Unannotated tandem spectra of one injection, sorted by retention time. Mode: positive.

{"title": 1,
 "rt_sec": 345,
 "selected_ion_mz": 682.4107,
 "peakList": [[102.0678, 0.56], [111.0695, 0.16], [115.0744, 0.24], [117.0934, 0.11], [120.0823, 0.09], [124.0796, 0.45], [129.1009, 0.24], [132.1068, 0.15], [133.0859, 1.00], [136.0724, 0.18], [144.0760, 0.26], [146.0921, 0.29], [155.0977, 0.36], [159.0885, 0.18], [168.1077, 0.13], [176.0947, 0.09], [177.1127, 0.64], [199.1247, 0.13], [210.1149, 0.18], [216.0644, 0.09], [216.0967, 0.15], [221.1365, 0.20], [235.1021, 0.09], [242.1450, 0.13], [249.1181, 0.13], [258.1592, 0.10], [328.1592, 0.11], [389.1887, 0.14], [393.2186, 0.10], [416.8351, 0.09], [467.8351, 0.09], [468.7556, 0.10], [622.0281, 0.10], [622.0792, 0.15], [625.3535, 0.09], [680.0309, 0.09]]}

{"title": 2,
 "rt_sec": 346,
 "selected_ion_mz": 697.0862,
 "peakList": [[102.0685, 0.28], [110.0713, 0.17], [116.0693, 0.12], [120.0798, 0.22], [124.0796, 0.21], [130.0683, 0.15], [131.0678, 0.14], [133.0846, 1.00], [134.0877, 0.16], [136.0743, 0.20], [144.0758, 0.18], [146.0932, 0.55], [155.1007, 0.14], [160.0856, 0.13], [168.1060, 0.12], [175.0947, 0.19], [177.1123, 0.74], [178.1130, 0.13], [188.1032, 0.14], [195.0824, 0.12], [201.0938, 0.10], [210.1150, 0.13], [215.1421, 0.16], [217.1311, 0.12], [221.1394, 0.19], [226.1510, 0.10], [233.1662, 0.11], [270.1431, 0.11], [277.0987, 0.11], [351.1999, 0.12], [357.1763, 0.14], [388.2286, 0.11], [480.2552, 0.13], [569.3250, 0.10], [656.3450, 0.12], [657.3632, 0.10]]}

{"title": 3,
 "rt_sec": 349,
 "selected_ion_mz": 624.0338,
 "peakList": [[393.9690, 0.02], [413.9755, 0.02], [455.9853, 0.02], [475.9922, 0.03], [477.9884, 0.05], [540.0051, 0.11], [558.0148, 0.04], [622.0292, 1.00], [624.0316, 0.03]]}

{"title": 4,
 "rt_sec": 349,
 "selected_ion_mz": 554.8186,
 "peakList": [[102.0652, 0.20], [111.0718, 0.15], [113.0589, 0.19], [120.0789, 0.16], [122.0625, 0.23], [124.0805, 0.36], [131.0679, 0.21], [133.0852, 0.98], [137.0535, 0.15], [139.0530, 0.16], [144.0753, 0.51], [146.0921, 0.53], [152.0607, 0.15], [155.1005, 0.44], [166.0907, 0.41], [168.1098, 0.30], [175.0933, 0.16], [177.1112, 1.00], [182.0620, 0.33], [188.0966, 0.19], [189.1051, 0.22], [196.0848, 0.24], [212.1350, 0.16], [221.1420, 0.27], [240.1119, 0.22], [254.1463, 0.15], [277.0940, 0.16], [303.9771, 0.18], [309.1883, 0.15], [339.1717, 0.17], [375.1941, 0.37], [377.0884, 0.15], [391.1913, 0.15], [412.9442, 0.17], [426.1602, 0.15], [435.2245, 0.19]]}

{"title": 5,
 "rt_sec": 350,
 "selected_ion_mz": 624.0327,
 "peakList": [[331.9521, 0.02], [393.9701, 0.04], [413.9760, 0.03], [415.9711, 0.02], [455.9863, 0.03], [475.9914, 0.04], [477.9883, 0.06], [540.0048, 0.15], [558.0149, 0.06], [622.0285, 1.00], [624.0325, 0.02]]}

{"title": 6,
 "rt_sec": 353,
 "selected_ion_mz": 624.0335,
 "peakList": [[393.9685, 0.03], [415.9699, 0.02], [455.9862, 0.03], [475.9921, 0.03], [477.9877, 0.06], [540.0051, 0.12], [558.0145, 0.04], [622.0294, 1.00], [624.0308, 0.02]]}

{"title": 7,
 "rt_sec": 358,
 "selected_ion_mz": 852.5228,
 "peakList": [[103.0553, 0.12], [104.0518, 0.12], [110.0710, 0.20], [120.0804, 1.00], [121.0839, 0.15], [129.1022, 0.79], [130.0485, 0.13], [130.1051, 0.16], [136.0760, 0.23], [143.1162, 0.31], [148.0594, 0.25], [155.0814, 0.12], [159.0918, 0.16], [173.1292, 0.11], [181.0968, 0.14], [186.0859, 0.18], [186.1233, 0.18], [187.0677, 0.16], [197.0937, 0.15], [199.1096, 0.15], [201.1206, 0.24], [212.1016, 0.13], [214.1161, 0.26], [216.0961, 0.13], [231.1217, 0.14], [247.1419, 0.12], [261.1454, 0.20], [263.0998, 0.13], [267.1490, 0.22], [273.1193, 0.15], [280.1675, 0.16], [295.1411, 0.20], [302.0942, 0.12], [315.1638, 0.12], [410.1712, 0.17], [707.3346, 0.13]]}

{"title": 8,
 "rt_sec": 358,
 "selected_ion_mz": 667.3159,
 "peakList": [[110.0714, 0.15], [120.0790, 0.27], [129.1005, 0.07], [133.0867, 0.05], [136.0824, 0.09], [143.0782, 0.05], [155.0792, 0.05], [159.0910, 0.10], [166.0624, 0.05], [166.0849, 0.30], [177.1130, 0.09], [181.1053, 0.10], [192.0747, 0.08], [201.1294, 0.05], [207.1105, 0.09], [209.1029, 0.32], [210.1039, 0.06], [235.1071, 0.12], [249.1494, 0.05], [253.1166, 0.28], [261.1557, 0.04], [268.1788, 0.06], [269.1273, 0.05], [271.1268, 0.05], [280.1412, 0.07], [286.1508, 0.06], [304.1295, 0.05], [366.2046, 0.05], [403.1695, 0.05], [425.7333, 0.05], [466.2016, 0.08], [532.7548, 0.05], [540.0092, 0.08], [601.2850, 0.05], [622.0267, 1.00], [623.0329, 0.18]]}

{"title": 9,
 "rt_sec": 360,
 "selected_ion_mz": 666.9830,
 "peakList": [[110.0719, 0.06], [120.0808, 0.14], [121.0851, 0.05], [136.0749, 0.03], [159.0914, 0.07], [166.0590, 0.06], [166.0845, 0.18], [181.1075, 0.05], [192.0787, 0.03], [201.0858, 0.03], [201.1209, 0.04], [207.1172, 0.04], [209.1026, 0.17], [210.1053, 0.04], [215.1101, 0.04], [230.1155, 0.03], [239.1026, 0.05], [253.1159, 0.05], [258.0994, 0.05], [266.1246, 0.03], [288.1865, 0.03], [337.1551, 0.04], [352.1617, 0.04], [355.1747, 0.03], [393.1783, 0.03], [413.9709, 0.04], [447.2149, 0.04], [477.9922, 0.03], [483.2536, 0.04], [516.2574, 0.03], [540.0045, 0.06], [600.3339, 0.04], [622.0280, 1.00], [623.0314, 0.12], [624.0358, 0.06], [633.1810, 0.03]]}

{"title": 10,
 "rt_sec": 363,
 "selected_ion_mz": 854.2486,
 "peakList": [[104.0535, 0.09], [110.0709, 0.13], [120.0808, 0.71], [121.0818, 0.09], [129.1019, 1.00], [130.0515, 0.12], [130.1062, 0.09], [136.0745, 0.16], [142.0852, 0.08], [143.1173, 0.13], [148.0600, 0.28], [155.0806, 0.15], [159.0904, 0.14], [171.1121, 0.14], [181.0962, 0.18], [186.1216, 0.08], [187.0706, 0.08], [197.1293, 0.08], [201.0841, 0.08], [201.1223, 0.19], [212.1016, 0.12], [215.1352, 0.08], [219.1472, 0.08], [226.1169, 0.11], [231.1203, 0.18], [256.1276, 0.10], [257.1260, 0.08], [261.1462, 0.16], [267.1503, 0.10], [286.1418, 0.08], [295.1420, 0.20], [296.1391, 0.09], [298.1734, 0.08], [410.1670, 0.13], [436.2198, 0.14], [707.3387, 0.09]]}

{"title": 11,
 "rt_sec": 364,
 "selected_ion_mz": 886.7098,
 "peakList": [[110.0702, 0.20], [120.0798, 0.78], [129.0648, 0.21], [129.1017, 1.00], [130.0622, 0.37], [136.0746, 0.65], [141.1021, 0.22], [155.0809, 0.36], [159.0909, 0.51], [169.0981, 0.21], [197.1655, 0.24], [199.1408, 0.19], [199.1806, 0.30], [201.1226, 0.21], [214.1170, 0.22], [227.1747, 0.67], [230.1098, 0.21], [240.1351, 0.21], [243.1319, 0.19], [249.1588, 0.21], [255.1116, 0.20], [256.1527, 0.22], [284.1259, 0.22], [300.1550, 0.20], [312.1336, 0.23], [313.2622, 0.19], [326.1687, 0.20], [326.2421, 0.22], [343.1902, 0.19], [371.1500, 0.19], [412.1768, 0.20], [543.6379, 0.20], [578.3117, 0.25], [578.8106, 0.23], [686.3643, 0.22], [876.1769, 0.22]]}

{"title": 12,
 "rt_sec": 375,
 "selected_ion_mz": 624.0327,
 "peakList": [[393.9700, 0.04], [413.9753, 0.03], [455.9863, 0.03], [475.9922, 0.03], [477.9883, 0.05], [540.0056, 0.14], [558.0154, 0.05], [622.0293, 1.00], [624.0329, 0.02]]}

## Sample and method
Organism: Homo sapiens
MS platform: maXis
Study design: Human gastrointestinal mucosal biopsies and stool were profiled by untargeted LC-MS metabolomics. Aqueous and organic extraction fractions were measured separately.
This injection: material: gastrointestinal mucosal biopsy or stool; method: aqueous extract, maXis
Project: Human dataset
